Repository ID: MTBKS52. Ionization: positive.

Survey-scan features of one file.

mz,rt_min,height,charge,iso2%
112.961,10.26,8.1e0,-,-
733.304,10.27,1.9e1,-,-
297.233,10.27,1.1e1,-,-
568.236,10.27,1.1e1,-,-
130.972,10.28,2.2e1,-,-
367.656,10.29,2.7e1,-,-
391.295,10.29,9.1e0,-,-
366.655,10.30,2.1e1,-,-
111.979,10.30,1.6e1,-,-
241.893,10.30,1.4e1,-,-
660.370,10.31,3.4e1,-,-
191.185,10.32,2.1e1,-,-
366.370,10.32,8.1e0,-,-
158.968,10.33,4.5e1,-,-
661.383,10.33,8.1e0,-,-
213.149,10.33,8.1e0,-,-
115.969,10.34,1.9e1,-,-
102.096,10.34,1.7e1,-,-
360.315,10.35,2.9e1,-,-
155.004,10.35,2.1e1,-,-
185.995,10.35,1.1e1,-,-
452.246,10.36,1.3e1,-,-
110.023,10.38,3.0e1,-,-
113.019,10.38,1.0e1,-,-
366.158,10.39,3.7e1,-,-
186.965,10.39,2.7e1,-,-
159.976,10.41,8.6e0,-,-
480.315,10.42,8.6e0,-,-
101.072,10.42,8.1e0,-,-
696.845,10.42,7.9e0,-,-
704.344,10.43,4.3e1,-,-
661.380,10.43,1.4e1,-,-
568.234,10.43,1.4e1,-,-
569.249,10.43,4.2e1,-,-
696.417,10.43,4.0e1,-,-
571.250,10.43,2.4e1,-,-
140.999,10.43,1.0e1,-,-
102.129,10.43,8.1e0,-,-
706.341,10.44,5.7e1,2,-
701.365,10.44,4.9e1,-,-
346.300,10.44,2.1e1,-,-
293.219,10.44,1.9e1,-,-
279.239,10.44,1.2e1,-,-
729.289,10.44,1.1e1,-,-
1042.520,10.44,1.1e1,-,-
158.006,10.44,8.5e0,-,-
158.970,10.45,4.5e1,-,-
498.324,10.45,3.7e1,-,-
243.220,10.45,3.0e1,-,-
366.658,10.45,1.9e1,-,-
708.429,10.46,3.2e1,-,-
286.130,10.46,1.8e1,-,-
1044.520,10.46,1.5e1,-,-
577.280,10.46,1.4e1,-,-
275.212,10.46,1.0e1,-,-
706.330,10.47,5.0e1,-,-
673.310,10.47,1.7e1,-,-
269.182,10.47,1.5e1,-,-
366.153,10.48,5.7e1,-,-
732.296,10.48,4.6e1,-,-
241.899,10.48,1.3e1,-,-
515.339,10.49,5.3e1,-,-
660.381,10.49,3.9e1,-,-
722.445,10.49,1.7e1,-,-
156.989,10.49,1.0e1,-,-
499.329,10.49,1.0e1,-,-
677.381,10.50,5.5e1,-,-
595.293,10.50,2.3e1,1,-
111.526,10.50,1.9e1,-,-
769.253,10.50,8.4e0,-,-
568.254,10.51,1.2e1,-,-
722.434,10.52,1.9e1,-,-
201.012,10.52,1.7e1,-,-
285.137,10.52,1.3e1,-,-
730.794,10.52,1.2e1,-,-
704.836,10.53,2.2e1,-,-
155.002,10.53,1.8e1,-,-
115.967,10.53,1.3e1,-,-
128.957,10.54,3.0e1,-,-
111.985,10.54,1.2e1,-,-
185.998,10.54,1.1e1,-,-
100.010,10.56,9.1e0,-,-
181.124,10.56,8.1e0,-,-
184.990,10.59,1.9e1,-,-
111.977,10.59,8.9e0,-,-
569.254,10.60,1.5e1,-,-
139.993,10.60,2.7e1,-,-
159.968,10.60,8.1e0,-,-
573.262,10.61,9.1e0,-,-
700.365,10.62,4.7e1,-,-
130.969,10.62,2.0e1,-,-
113.019,10.62,1.0e1,-,-
497.311,10.63,3.0e1,-,-
492.282,10.64,3.0e1,-,-
337.273,10.64,8.1e0,-,-
521.281,10.65,2.8e1,-,-
243.209,10.65,1.2e1,-,-
335.267,10.66,5.2e1,-,-
705.848,10.66,1.3e1,-,-
595.295,10.67,1.5e1,-,-
